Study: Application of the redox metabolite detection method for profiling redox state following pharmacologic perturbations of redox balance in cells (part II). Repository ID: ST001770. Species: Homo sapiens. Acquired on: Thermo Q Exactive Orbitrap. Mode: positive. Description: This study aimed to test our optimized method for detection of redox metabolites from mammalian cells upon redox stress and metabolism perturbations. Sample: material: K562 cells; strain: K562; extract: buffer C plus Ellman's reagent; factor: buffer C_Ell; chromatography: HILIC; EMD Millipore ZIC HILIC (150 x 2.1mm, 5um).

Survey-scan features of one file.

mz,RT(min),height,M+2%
402.977,10.78,1.4e5,-
233.113,10.78,1.3e5,-
313.175,10.78,1.2e5,-
184.007,10.78,1.2e5,-
237.196,10.78,1.1e5,-
150.055,10.78,1.1e5,-
240.026,10.78,1.1e5,-
338.901,10.78,1.0e5,-
231.061,10.78,6.8e4,-
176.055,10.78,6.6e4,-
337.030,10.78,6.3e4,-
139.112,10.78,5.4e4,-
280.989,10.78,4.9e4,-
181.071,10.82,9.7e5,-
120.065,10.82,3.7e5,-
231.011,10.82,3.2e5,-
389.131,10.82,3.0e5,-
170.058,10.82,2.7e5,-
133.061,10.82,2.5e5,-
210.061,10.82,2.4e5,-
192.987,10.82,2.3e5,-
127.039,10.82,2.0e5,-
247.047,10.82,1.9e5,-
172.116,10.82,1.9e5,-
163.060,10.82,1.6e5,-
854.120,10.82,1.6e5,-
298.992,10.82,1.3e5,-
278.063,10.82,1.2e5,-
260.196,10.82,1.2e5,-
132.102,10.82,1.1e5,-
414.971,10.82,9.7e4,-
416.872,10.82,9.4e4,-
100.076,10.82,9.2e4,-
788.613,10.82,9.0e4,-
414.059,10.82,8.8e4,-
183.078,10.82,7.9e4,-
113.107,10.82,7.5e4,-
154.086,10.82,7.4e4,-
244.092,10.82,7.2e4,-
166.086,10.82,6.6e4,-
746.094,10.82,6.0e4,-
220.117,10.82,5.5e4,-
488.357,10.82,5.2e4,-
266.109,10.82,4.8e4,-
212.081,10.82,4.7e4,-
360.139,10.85,8.5e5,-
261.036,10.85,8.3e5,-
338.341,10.85,5.7e5,-
447.067,10.85,4.8e5,-
313.029,10.85,3.9e5,-
324.058,10.85,3.4e5,-
226.128,10.85,2.7e5,-
225.016,10.85,2.5e5,-
398.168,10.85,2.1e5,-
277.055,10.85,1.9e5,-
299.037,10.85,1.5e5,-
190.034,10.85,1.1e5,-
112.050,10.85,9.3e4,-
295.149,10.85,8.6e4,-
156.042,10.85,8.1e4,-
368.063,10.85,7.9e4,-
294.081,10.85,7.6e4,-
214.047,10.85,6.5e4,-
732.551,10.85,4.9e4,-
529.985,10.89,8.9e5,-
184.082,10.89,4.0e5,-
741.903,10.89,3.6e5,-
219.005,10.89,2.5e5,-
747.907,10.89,2.1e5,-
184.085,10.89,1.8e5,-
260.043,10.89,1.7e5,-
322.112,10.89,1.7e5,-
237.015,10.89,1.7e5,-
346.124,10.89,1.4e5,-
839.877,10.89,1.0e5,-
203.183,10.89,9.7e4,-
304.161,10.89,8.7e4,-
308.090,10.89,8.1e4,-
276.155,10.89,8.0e4,-
293.097,10.89,7.0e4,-
316.994,10.89,6.4e4,-
273.036,10.92,1.0e6,-
725.925,10.92,9.6e5,20
710.034,10.92,7.7e5,16
205.082,10.92,5.3e5,-
212.084,10.92,1.5e5,-
726.011,10.92,1.3e5,-
213.094,10.92,1.2e5,-
396.091,10.92,1.1e5,-
798.041,10.92,8.4e4,-
205.154,10.92,7.9e4,-
823.986,10.92,7.4e4,-
301.070,10.92,7.1e4,-
647.934,10.92,6.0e4,-
508.041,10.96,4.2e5,-
336.104,10.96,1.5e5,-
508.052,10.96,1.4e5,-
508.064,10.96,8.7e4,-
155.106,10.96,7.7e4,-
649.929,10.96,7.7e4,-
935.029,10.96,7.3e4,-
291.047,10.96,7.2e4,-
74.060,10.96,6.5e4,-
184.140,10.96,6.3e4,-
126.999,10.96,6.2e4,-
409.182,10.96,6.0e4,-
114.055,10.96,5.7e4,-
72.081,10.96,5.0e4,-
545.949,11.00,5.2e5,-
546.999,11.00,3.5e5,-
643.925,11.00,2.5e5,-
586.975,11.00,2.4e5,-
97.991,11.00,2.1e5,-
553.060,11.00,1.8e5,-
567.969,11.00,1.3e5,-
950.819,11.00,1.2e5,-
786.598,11.00,1.1e5,-
551.951,11.00,1.1e5,-
287.063,11.00,1.0e5,-
137.059,11.00,9.6e4,-
203.006,11.00,8.2e4,-
359.084,11.00,7.7e4,-
410.025,11.00,7.4e4,-
719.088,11.00,7.0e4,-
474.182,11.00,6.8e4,-
227.175,11.00,6.7e4,-
878.148,11.00,6.2e4,-
374.155,11.00,5.1e4,-
194.084,11.03,4.4e5,-
262.050,11.03,2.7e5,-
507.962,11.03,2.1e5,-
226.180,11.03,1.8e5,-
281.099,11.03,1.0e5,-
560.924,11.03,7.6e4,-
139.018,11.03,7.0e4,-
285.183,11.03,6.3e4,-
691.067,11.03,6.2e4,-
878.316,11.03,5.5e4,-
261.242,11.03,5.0e4,-
463.146,11.03,4.6e4,-
912.004,11.07,4.2e5,-
104.070,11.07,3.8e5,-
298.114,11.07,3.0e5,-
184.065,11.07,2.3e5,-
383.399,11.07,2.0e5,-
151.096,11.07,9.0e4,-
253.102,11.07,7.2e4,-
113.107,11.07,6.1e4,-
434.334,11.07,5.4e4,-
546.953,11.07,5.1e4,-
167.106,11.07,4.5e4,-
567.061,11.10,3.7e5,-
176.037,11.10,3.4e5,-
226.055,11.10,2.7e5,-
212.087,11.10,1.5e5,-
274.014,11.10,1.2e5,-
428.275,11.10,1.1e5,-
502.986,11.10,9.3e4,-
274.971,11.10,9.1e4,-
215.094,11.10,7.8e4,-
282.221,11.10,6.9e4,-
247.093,11.10,5.6e4,-
474.378,11.10,5.0e4,-
150.027,11.10,4.9e4,-
589.044,11.14,8.1e5,-
809.010,11.14,2.1e5,-
231.011,11.14,2.1e5,-
426.991,11.14,2.0e5,-
97.029,11.14,1.8e5,-
611.025,11.14,1.5e5,-
254.087,11.14,1.4e5,-
266.088,11.14,9.5e4,-
285.199,11.14,9.4e4,-
319.113,11.14,8.9e4,-
366.115,11.14,8.8e4,-
292.982,11.14,8.5e4,-
358.233,11.14,8.2e4,-
537.165,11.14,8.1e4,-
195.977,11.14,7.6e4,-
737.993,11.14,7.5e4,-
753.970,11.14,7.2e4,-
307.032,11.14,6.4e4,-
131.162,11.14,6.4e4,-
383.217,11.14,5.9e4,-
612.118,11.14,5.1e4,-
126.022,11.14,5.1e4,-
551.967,11.18,1.2e5,-
374.062,11.18,5.3e4,-
303.047,11.21,9.6e5,-
300.107,11.21,6.4e5,-
191.066,11.21,5.6e5,-
372.544,11.21,3.2e5,-
538.083,11.21,2.6e5,-
138.055,11.21,2.3e5,-
364.065,11.21,1.7e5,-
282.096,11.21,1.5e5,-
649.933,11.21,6.8e4,-
336.325,11.21,4.6e4,-
744.082,11.25,6.7e5,-
343.039,11.25,2.9e5,-
